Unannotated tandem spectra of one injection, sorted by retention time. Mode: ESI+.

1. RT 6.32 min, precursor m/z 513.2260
109.094  7 | 133.102  15 | 142.938  100 | 145.093  8 | 149.134  7 | 161.143  9 | 162.139  7 | 173.112  6 | 173.133  10 | 199.026  12 | 244.218  10 | 511.145  6 | 511.200  7 | 511.253  17

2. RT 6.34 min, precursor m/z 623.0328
165.093  27 | 289.943  7 | 331.955  18 | 393.969  28 | 413.978  17 | 415.972  21 | 455.989  21 | 475.995  24 | 477.990  41 | 539.907  8 | 540.003  100 | 541.009  9 | 558.018  40 | 623.028  77

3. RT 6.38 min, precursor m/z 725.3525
146.978  6 | 148.987  6 | 166.090  6 | 199.022  51 | 201.025  7 | 217.031  100 | 218.039  13 | 262.937  8 | 451.357  32 | 452.354  13 | 469.365  17 | 470.362  6 | 542.488  14 | 543.495  7

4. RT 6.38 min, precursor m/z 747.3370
184.039  5 | 184.074  100 | 185.082  13 | 289.284  5 | 467.350  6 | 468.352  7 | 492.340  5 | 553.283  27 | 554.278  16 | 571.305  25 | 572.313  10 | 573.300  7 | 605.472  5 | 605.527  8

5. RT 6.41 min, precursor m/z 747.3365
126.949  5 | 184.074  100 | 185.074  7 | 239.016  5 | 468.353  11 | 553.193  5 | 553.277  10 | 553.322  11 | 554.289  8 | 571.300  15 | 571.341  5 | 572.303  7 | 605.525  9 | 667.389  5

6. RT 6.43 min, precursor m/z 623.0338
287.943  7 | 289.944  10 | 331.954  14 | 351.958  9 | 393.975  28 | 413.980  21 | 415.971  24 | 455.983  21 | 475.993  24 | 477.991  42 | 540.005  100 | 541.010  13 | 558.018  32 | 623.033  91

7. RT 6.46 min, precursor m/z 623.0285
165.091  15 | 331.955  11 | 351.963  10 | 393.971  20 | 413.974  18 | 415.974  17 | 455.988  21 | 457.982  8 | 475.993  28 | 477.988  36 | 540.007  100 | 541.006  18 | 558.018  26 | 623.033  84

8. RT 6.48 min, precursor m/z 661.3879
184.071  2 | 199.024  3 | 485.241  3 | 485.358  100 | 486.362  33 | 487.363  6 | 527.372  3 | 661.388  17

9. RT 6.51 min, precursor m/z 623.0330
165.091  30 | 289.942  8 | 331.952  12 | 351.962  12 | 393.967  20 | 413.974  13 | 415.976  14 | 455.991  23 | 457.982  9 | 475.996  19 | 477.988  42 | 540.007  100 | 558.016  26 | 623.030  81

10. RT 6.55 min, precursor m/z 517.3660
95.085  5 | 111.125  4 | 135.006  4 | 199.017  5 | 244.984  5 | 247.162  5 | 265.283  4 | 517.367  100

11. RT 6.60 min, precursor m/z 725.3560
135.006  3 | 165.076  3 | 165.093  4 | 184.075  4 | 199.020  11 | 469.364  100 | 470.283  3 | 470.367  39 | 471.369  6 | 542.443  3 | 542.494  3 | 645.398  36 | 646.406  15 | 647.406  5

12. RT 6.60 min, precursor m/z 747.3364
184.075  100 | 223.075  9 | 467.326  8 | 467.354  11 | 468.357  20 | 507.346  9 | 571.225  10 | 571.297  70 | 572.307  26 | 573.309  9 | 667.338  27 | 667.382  56 | 668.382  20 | 747.343  17

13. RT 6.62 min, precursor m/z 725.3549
146.984  4 | 184.076  3 | 199.020  4 | 469.362  100 | 470.370  33 | 471.361  4 | 542.494  4 | 543.481  5 | 645.300  5 | 645.395  49 | 646.408  16 | 647.348  4 | 647.399  5 | 666.485  4

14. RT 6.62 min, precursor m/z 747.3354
184.072  100 | 185.074  6 | 200.953  8 | 467.351  8 | 468.354  13 | 507.351  9 | 571.221  7 | 571.306  52 | 572.306  26 | 605.537  7 | 606.555  7 | 665.374  7 | 667.372  37 | 668.391  22

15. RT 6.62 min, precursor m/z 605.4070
97.104  4 | 137.094  6 | 148.013  3 | 165.060  9 | 165.093  100 | 166.100  10 | 184.070  6 | 191.101  4 | 199.026  4 | 200.020  6 | 200.954  3 | 217.033  10 | 218.031  4 | 264.272  4

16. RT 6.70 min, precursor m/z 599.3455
105.073  8 | 133.084  6 | 133.102  8 | 159.117  9 | 199.022  53 | 200.028  11 | 216.986  6 | 217.032  100 | 241.197  6 | 367.323  11 | 405.268  6 | 423.319  86 | 424.331  26 | 425.342  8

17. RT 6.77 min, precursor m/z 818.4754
97.102  5 | 136.002  4 | 167.058  5 | 184.076  100 | 186.077  13 | 204.093  17 | 264.269  11 | 270.989  6 | 330.254  5 | 366.135  5 | 394.845  5 | 604.591  5 | 605.601  6 | 816.595  5

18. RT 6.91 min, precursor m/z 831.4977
138.057  12 | 146.982  6 | 168.069  22 | 184.075  100 | 204.087  35 | 207.991  8 | 264.272  18 | 265.257  7 | 282.278  7 | 528.192  11 | 630.640  8 | 631.609  7 | 649.528  12 | 773.501  8

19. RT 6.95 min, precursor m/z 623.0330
289.944  12 | 331.954  12 | 351.957  10 | 393.967  38 | 413.976  18 | 415.970  12 | 455.987  33 | 475.993  28 | 477.990  41 | 478.982  10 | 540.005  92 | 541.016  18 | 558.021  33 | 623.032  100

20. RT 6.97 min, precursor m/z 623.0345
289.946  12 | 329.958  10 | 331.954  14 | 333.951  9 | 393.973  28 | 413.980  19 | 415.966  20 | 455.984  22 | 475.997  26 | 477.992  37 | 540.003  100 | 541.011  13 | 558.014  25 | 623.030  88

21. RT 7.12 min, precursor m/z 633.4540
175.117  5 | 184.066  5 | 216.934  5 | 226.948  7 | 375.970  6 | 633.456  100

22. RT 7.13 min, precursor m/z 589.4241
135.004  8 | 177.172  6 | 200.923  5 | 200.939  6 | 214.866  5 | 226.957  6 | 248.873  7 | 268.927  5 | 341.304  9 | 365.224  5 | 589.430  100

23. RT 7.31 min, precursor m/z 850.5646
95.084  7 | 99.069  8 | 146.981  20 | 184.075  100 | 185.075  11 | 186.083  7 | 204.087  8 | 378.889  7 | 603.525  7 | 663.539  7 | 665.559  13 | 723.503  9 | 782.555  18 | 783.573  14

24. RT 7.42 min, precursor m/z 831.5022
138.057  14 | 168.067  12 | 169.068  5 | 184.074  100 | 186.080  8 | 204.083  17 | 226.962  6 | 264.259  16 | 366.126  6 | 528.193  7 | 630.611  9 | 650.521  6 | 771.523  6 | 773.522  6

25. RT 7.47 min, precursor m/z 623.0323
269.936  7 | 289.943  8 | 331.953  16 | 351.964  11 | 393.969  21 | 413.972  14 | 415.973  18 | 455.980  25 | 475.986  22 | 477.992  40 | 540.004  92 | 541.013  13 | 558.017  36 | 623.031  100

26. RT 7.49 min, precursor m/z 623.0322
331.952  18 | 351.960  8 | 393.971  22 | 395.968  9 | 413.977  20 | 415.972  21 | 455.987  21 | 457.992  10 | 475.994  22 | 477.984  39 | 540.005  100 | 541.008  14 | 558.016  33 | 623.031  93

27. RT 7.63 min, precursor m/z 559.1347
158.967  7 | 216.187  5 | 559.132  100

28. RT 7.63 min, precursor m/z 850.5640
125.002  4 | 138.055  6 | 146.985  12 | 184.075  100 | 185.078  15 | 204.061  4 | 208.003  5 | 270.986  4 | 599.505  10 | 651.525  5 | 665.551  5 | 723.493  4 | 782.567  6 | 783.553  7

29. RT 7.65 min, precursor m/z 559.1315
159.048  2 | 174.949  2 | 202.988  2 | 216.917  3 | 226.948  3 | 244.990  2 | 264.060  2 | 269.977  2 | 285.888  2 | 559.130  100

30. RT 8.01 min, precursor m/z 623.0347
289.941  9 | 291.940  9 | 351.966  9 | 393.972  25 | 413.964  14 | 415.976  16 | 455.988  20 | 475.999  25 | 477.987  38 | 539.930  11 | 540.005  100 | 540.998  11 | 558.017  33 | 623.033  83

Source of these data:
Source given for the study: animalia
Acquired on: maXis
Preparation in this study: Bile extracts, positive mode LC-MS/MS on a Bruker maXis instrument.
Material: bile
Method: positive mode LC-MS/MS, maXis
Study: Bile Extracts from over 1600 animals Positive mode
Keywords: Bile Acids, Animals, Bile Salts
